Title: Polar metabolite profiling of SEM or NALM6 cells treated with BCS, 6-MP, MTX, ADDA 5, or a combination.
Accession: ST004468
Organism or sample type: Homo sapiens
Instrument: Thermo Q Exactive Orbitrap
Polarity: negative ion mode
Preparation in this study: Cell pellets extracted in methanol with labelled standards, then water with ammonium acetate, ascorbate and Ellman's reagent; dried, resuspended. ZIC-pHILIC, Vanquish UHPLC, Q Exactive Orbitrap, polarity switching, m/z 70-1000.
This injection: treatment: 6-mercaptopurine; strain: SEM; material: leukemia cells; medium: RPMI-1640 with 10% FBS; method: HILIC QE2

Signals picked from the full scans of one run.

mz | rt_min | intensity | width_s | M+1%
175.034 | 10.05 | 1.0e6 | 7 | -
413.067 | 10.05 | 9.7e5 | 26 | -
80.965 | 10.05 | 7.5e5 | 441 | -
319.031 | 10.05 | 7.4e5 | 12 | 13
247.094 | 10.05 | 6.7e5 | 14 | -
189.053 | 10.05 | 6.1e5 | 26 | -
381.047 | 10.05 | 6.0e5 | 3 | -
347.039 | 10.05 | 5.1e5 | 9 | -
174.965 | 10.05 | 4.8e5 | 10 | -
408.060 | 10.05 | 4.6e5 | 4 | -
248.078 | 10.05 | 4.4e5 | 12 | -
175.037 | 10.05 | 4.0e5 | 6 | -
193.063 | 10.05 | 3.8e5 | 16 | -
263.041 | 10.05 | 3.5e5 | 25 | -
155.036 | 10.05 | 3.3e5 | 15 | -
359.043 | 10.05 | 3.2e5 | 3 | -
212.057 | 10.05 | 3.1e5 | 16 | -
307.989 | 10.05 | 2.9e5 | 3 | -
390.049 | 10.05 | 2.9e5 | 3 | -
458.040 | 10.05 | 2.8e5 | 19 | -
336.105 | 10.05 | 2.7e5 | 13 | -
172.063 | 10.05 | 2.7e5 | 16 | -
196.062 | 10.05 | 2.6e5 | 19 | -
138.987 | 10.05 | 2.5e5 | 35 | -
392.052 | 10.05 | 2.4e5 | 4 | -
335.043 | 10.05 | 2.4e5 | 10 | -
308.981 | 10.05 | 2.4e5 | 3 | -
447.090 | 10.05 | 2.2e5 | 23 | -
276.987 | 10.05 | 2.1e5 | 4 | -
152.036 | 10.05 | 2.1e5 | 31 | -
142.052 | 10.05 | 2.1e5 | 19 | -
426.070 | 10.05 | 2.1e5 | 3 | -
165.020 | 10.05 | 2.0e5 | 51 | -
260.993 | 10.05 | 2.0e5 | 4 | -
406.044 | 10.05 | 1.8e5 | 4 | -
160.042 | 10.05 | 1.8e5 | 18 | -
232.083 | 10.05 | 1.7e5 | 3 | -
229.012 | 10.05 | 1.7e5 | 9 | -
335.073 | 10.05 | 1.6e5 | 8 | -
380.064 | 10.05 | 1.6e5 | 3 | -
327.034 | 10.05 | 1.5e5 | 4 | -
166.062 | 10.05 | 1.4e5 | 16 | -
235.122 | 10.05 | 1.3e5 | 7 | -
345.045 | 10.05 | 1.3e5 | 6 | -
123.010 | 10.05 | 1.3e5 | 16 | -
290.024 | 10.05 | 1.3e5 | 7 | -
446.034 | 10.07 | 2.4e5 | 10 | -
246.062 | 10.07 | 1.3e5 | 22 | -
458.059 | 10.07 | 1.3e5 | 25 | -
364.069 | 10.08 | 2.7e5 | 15 | -
433.071 | 10.08 | 2.7e5 | 13 | -
232.047 | 10.08 | 2.0e5 | 21 | -
198.061 | 10.08 | 1.3e5 | 20 | -
213.002 | 10.10 | 5.8e5 | 10 | -
199.992 | 10.10 | 2.3e5 | 26 | -
414.070 | 10.10 | 2.0e5 | 22 | -
477.063 | 10.10 | 1.6e5 | 10 | -
369.004 | 10.10 | 1.6e5 | 13 | -
365.084 | 10.13 | 4.9e5 | 13 | -
229.036 | 10.13 | 1.9e5 | 31 | -
214.072 | 10.13 | 1.5e5 | 16 | -
96.977 | 10.13 | 1.4e5 | 20 | -
274.057 | 10.15 | 9.6e5 | 22 | -
289.020 | 10.15 | 3.0e5 | 18 | -
130.024 | 10.15 | 2.2e6 | 9 | -
457.056 | 10.15 | 4.4e5 | 25 | -
382.080 | 10.15 | 3.8e5 | 15 | 15
557.112 | 10.15 | 1.5e5 | 6 | -
115.078 | 10.15 | 1.5e5 | 12 | -
221.031 | 10.15 | 1.4e5 | 9 | -
529.084 | 10.15 | 1.4e5 | 13 | -
191.010 | 10.18 | 4.0e5 | 18 | -
267.072 | 10.18 | 3.0e5 | 15 | -
346.056 | 10.18 | 2.0e5 | 16 | -
323.029 | 10.18 | 1.5e5 | 13 | -
316.066 | 10.20 | 1.3e5 | 6 | -
152.982 | 10.20 | 7.0e5 | 31 | -
129.027 | 10.20 | 3.7e5 | 6 | -
98.025 | 10.20 | 2.7e5 | 82 | -
213.079 | 10.20 | 2.1e5 | 44 | -
381.543 | 10.20 | 1.9e5 | 12 | -
228.052 | 10.20 | 1.7e5 | 4 | -
177.005 | 10.20 | 1.3e5 | 10 | -
481.040 | 10.22 | 2.3e5 | 9 | 43
243.026 | 10.22 | 2.1e5 | 12 | -
218.031 | 10.23 | 4.9e5 | 41 | -
318.095 | 10.23 | 4.5e5 | 10 | 20
186.954 | 10.23 | 2.4e5 | 13 | -
191.092 | 10.23 | 2.3e5 | 7 | -
129.058 | 10.23 | 2.2e5 | 7 | -
156.014 | 10.23 | 2.0e5 | 63 | -
232.946 | 10.23 | 1.9e5 | 8 | -
510.121 | 10.23 | 1.5e5 | 11 | -
246.110 | 10.23 | 1.3e5 | 9 | -
174.014 | 10.23 | 1.3e5 | 10 | -
302.534 | 10.24 | 1.4e6 | 13 | 47
339.057 | 10.25 | 8.2e5 | 19 | 16
147.025 | 10.25 | 5.8e5 | 12 | -
128.000 | 10.25 | 4.7e5 | 35 | -
249.062 | 10.25 | 4.2e5 | 16 | -
